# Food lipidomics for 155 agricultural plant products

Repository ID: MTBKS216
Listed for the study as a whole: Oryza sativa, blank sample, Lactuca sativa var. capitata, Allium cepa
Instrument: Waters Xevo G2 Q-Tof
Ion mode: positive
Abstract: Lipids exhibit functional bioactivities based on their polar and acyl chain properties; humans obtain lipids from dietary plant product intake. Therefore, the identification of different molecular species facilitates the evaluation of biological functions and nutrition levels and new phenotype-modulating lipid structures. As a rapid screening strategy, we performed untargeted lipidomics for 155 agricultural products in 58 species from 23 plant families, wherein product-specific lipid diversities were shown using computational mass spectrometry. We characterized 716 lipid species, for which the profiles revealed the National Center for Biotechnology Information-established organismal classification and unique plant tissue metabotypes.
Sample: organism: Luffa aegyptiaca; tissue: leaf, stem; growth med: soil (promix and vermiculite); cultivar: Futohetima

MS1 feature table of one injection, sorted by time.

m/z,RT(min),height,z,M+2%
392.2825,6.76,3.4e2,-,-
873.6918,6.76,5.4e2,-,-
896.5454,6.76,3.9e2,-,-
682.6066,6.76,3.1e2,-,-
762.6916,6.77,1.0e3,1,-
778.5244,6.77,5.3e2,-,-
158.1562,6.77,4.8e2,-,-
856.6609,6.77,3.5e2,-,-
147.9344,6.78,1.0e3,-,-
536.5036,6.78,8.9e2,-,-
898.7250,6.78,5.6e2,-,-
1445.9759,6.78,5.3e2,-,-
693.4436,6.78,4.6e2,-,-
800.6071,6.78,3.4e2,-,-
553.5346,6.78,3.2e2,-,-
1466.0150,6.78,3.1e2,-,-
721.6515,6.78,1.4e3,-,-
593.4704,6.78,6.1e2,-,-
726.6049,6.78,3.9e2,-,-
758.5638,6.79,1.6e3,-,-
1464.9540,6.79,7.7e2,-,-
427.3734,6.79,6.9e2,-,-
151.1247,6.79,6.1e2,-,-
301.2116,6.79,3.1e2,-,-
872.7079,6.79,1.1e3,-,-
128.1091,6.79,9.6e2,-,-
885.7218,6.79,8.1e2,-,-
908.5165,6.79,6.5e2,1,-
568.4242,6.79,4.5e2,-,-
781.5511,6.79,4.4e2,-,-
750.6263,6.79,7.4e2,-,-
892.5119,6.79,6.2e2,-,-
690.5167,6.79,5.2e2,-,-
689.4793,6.79,5.1e2,-,-
183.1551,6.79,3.6e2,-,-
1440.9652,6.79,3.2e2,-,-
688.4940,6.80,1.3e3,-,-
149.9315,6.80,9.1e2,-,-
129.1040,6.80,6.6e2,-,-
907.5320,6.80,5.3e2,-,-
1008.7933,6.80,3.6e2,-,-
1463.9647,6.80,1.3e3,-,-
552.5356,6.80,1.0e3,-,-
787.5928,6.80,6.8e2,-,-
593.4573,6.80,6.1e2,-,-
581.4642,6.80,5.9e2,-,-
156.1423,6.80,5.2e2,-,-
896.7140,6.80,3.6e2,-,-
698.6615,6.80,3.1e2,-,-
759.5716,6.81,7.3e2,-,-
1463.9959,6.81,6.5e2,-,-
785.5806,6.81,4.8e2,-,-
569.4362,6.81,4.0e2,-,-
856.6940,6.81,3.3e2,-,-
391.2826,6.81,1.7e3,-,-
883.7034,6.81,1.0e3,-,-
188.9578,6.81,8.7e2,-,-
786.6008,6.81,8.4e2,-,-
552.5209,6.81,6.9e2,-,-
125.1088,6.81,4.9e2,-,-
886.7384,6.82,9.5e2,-,-
149.9345,6.82,9.3e2,-,-
708.6380,6.82,5.0e2,-,-
670.6310,6.82,4.9e2,-,-
600.5434,6.82,1.4e3,-,-
782.5654,6.82,6.0e2,-,-
1467.0115,6.82,5.8e2,-,-
580.4750,6.82,5.1e2,-,-
868.6781,6.82,4.6e2,-,-
594.4692,6.82,4.6e2,-,-
722.6328,6.82,3.8e2,-,-
573.4924,6.82,3.1e2,-,-
887.7216,6.82,3.1e2,-,-
720.6124,6.83,6.0e2,-,-
1009.8079,6.83,4.2e2,-,-
767.6389,6.83,4.1e2,-,-
863.7042,6.83,3.2e2,-,-
895.5290,6.84,7.3e2,-,-
1438.9551,6.84,6.2e2,1,-
887.7568,6.84,5.5e2,-,-
742.7101,6.84,4.4e2,-,-
702.6730,6.84,3.3e2,-,-
1445.9316,6.84,3.1e2,-,-
1052.8268,6.84,1.3e3,1,-
721.6345,6.84,5.7e2,-,-
665.6132,6.84,5.7e2,-,-
688.4617,6.84,5.3e2,-,-
713.4906,6.84,5.3e2,-,-
691.5009,6.84,3.5e2,-,-
884.7099,6.84,1.2e3,-,-
858.6910,6.84,1.2e3,-,-
593.4645,6.84,8.9e2,-,-
190.9601,6.84,7.4e2,-,-
855.5076,6.84,7.0e2,-,-
470.4968,6.84,6.9e2,-,-
714.5018,6.84,5.8e2,1,-
183.1500,6.84,5.8e2,-,-
710.4737,6.84,5.6e2,-,-
888.7401,6.84,3.8e2,-,-
828.6433,6.84,3.7e2,-,-
756.5456,6.85,1.3e3,1,87
600.5580,6.85,6.3e2,-,-
1438.9741,6.85,6.2e2,-,-
857.5091,6.85,5.5e2,-,-
772.5807,6.85,3.3e2,-,-
279.1572,6.85,8.3e2,-,-
750.6239,6.85,8.0e2,-,-
786.5913,6.85,7.6e2,-,-
712.4749,6.85,5.0e2,-,-
899.7204,6.85,4.7e2,-,-
858.5240,6.85,4.5e2,-,-
766.6505,6.85,3.5e2,-,-
688.4945,6.86,1.3e3,-,-
824.6686,6.86,1.1e3,-,-
169.1388,6.86,1.0e3,-,-
595.4870,6.86,7.2e2,-,-
129.1055,6.86,6.3e2,-,-
907.5093,6.86,4.9e2,-,-
872.7115,6.86,4.9e2,-,-
859.6955,6.86,4.9e2,1,-
823.6578,6.86,4.3e2,-,-
779.5422,6.86,4.2e2,-,-
785.5873,6.86,3.6e2,-,-
690.4928,6.86,1.2e3,-,-
759.5617,6.86,8.6e2,1,-
700.6558,6.86,7.0e2,-,-
898.6959,6.86,4.4e2,-,-
1046.8178,6.86,3.8e2,-,-
874.5410,6.86,3.4e2,-,-
751.6116,6.86,3.1e2,-,-
648.6310,6.87,1.1e3,-,-
693.4380,6.87,7.2e2,1,-
338.3364,6.87,6.3e2,-,-
155.1185,6.87,5.9e2,-,-
631.5928,6.87,5.9e2,-,-
437.4743,6.87,4.8e2,-,-
1469.9685,6.87,4.1e2,-,-
612.4782,6.87,3.2e2,-,-
858.6834,6.87,1.0e3,-,-
427.3730,6.87,7.7e2,-,-
884.6938,6.87,6.1e2,-,-
596.4780,6.87,5.2e2,-,-
706.6187,6.87,4.7e2,-,-
199.1709,6.87,4.4e2,-,-
829.6983,6.87,3.3e2,-,-
170.1298,6.88,1.2e3,-,-
149.0243,6.88,1.0e3,-,-
688.4670,6.88,7.0e2,-,-
716.5118,6.88,5.7e2,-,-
910.7277,6.88,9.3e2,1,-
712.4873,6.88,7.4e2,-,-
536.5100,6.88,7.2e2,-,-
710.4818,6.88,6.5e2,-,-
782.5548,6.88,5.6e2,-,-
874.5720,6.88,5.2e2,-,-
910.2561,6.88,5.1e2,-,-
856.6635,6.88,5.1e2,-,-
612.4888,6.88,4.7e2,-,-
1469.9325,6.88,4.5e2,1,-
855.5321,6.88,3.3e2,-,-
279.1625,6.88,3.2e2,-,-
780.5465,6.89,1.2e3,-,-
898.7270,6.89,1.1e3,1,-
910.7406,6.89,1.0e3,1,-
188.9608,6.89,7.9e2,-,-
781.5652,6.89,5.4e2,-,-
649.6324,6.89,3.5e2,-,-
910.2350,6.89,3.5e2,-,-
1010.8255,6.89,3.2e2,-,-
552.4299,6.89,8.1e2,-,-
190.9577,6.89,7.4e2,-,-
338.3434,6.89,4.8e2,-,-
425.3815,6.89,4.5e2,-,-
750.6034,6.89,3.6e2,-,-
632.6088,6.89,3.2e2,-,-
1470.9545,6.90,4.7e2,-,-
696.6312,6.90,4.3e2,-,-
722.6942,6.90,4.0e2,-,-
170.1330,6.91,1.1e3,-,-
716.5183,6.91,3.7e2,-,-
970.5250,6.92,6.6e2,1,106
865.7457,6.92,5.0e2,-,-
1463.9658,6.92,5.0e2,-,-
901.5281,6.93,9.4e2,-,-
690.5073,6.93,7.6e2,-,-
151.1263,6.93,5.6e2,-,-
199.1708,6.93,4.6e2,-,-
903.0273,6.93,4.4e2,-,-
892.5208,6.93,3.9e2,-,-
898.7152,6.94,9.1e2,-,-
830.7067,6.94,9.0e2,-,-
485.7672,6.94,7.6e2,2,-
906.7840,6.94,7.3e2,-,-
813.6476,6.94,6.0e2,-,-
487.2618,6.94,6.0e2,-,-
142.1247,6.94,3.2e2,-,-
909.5263,6.94,3.0e2,-,-
892.5292,6.95,6.8e2,-,-
923.6603,6.95,6.5e2,-,-
783.5754,6.95,4.1e2,-,-
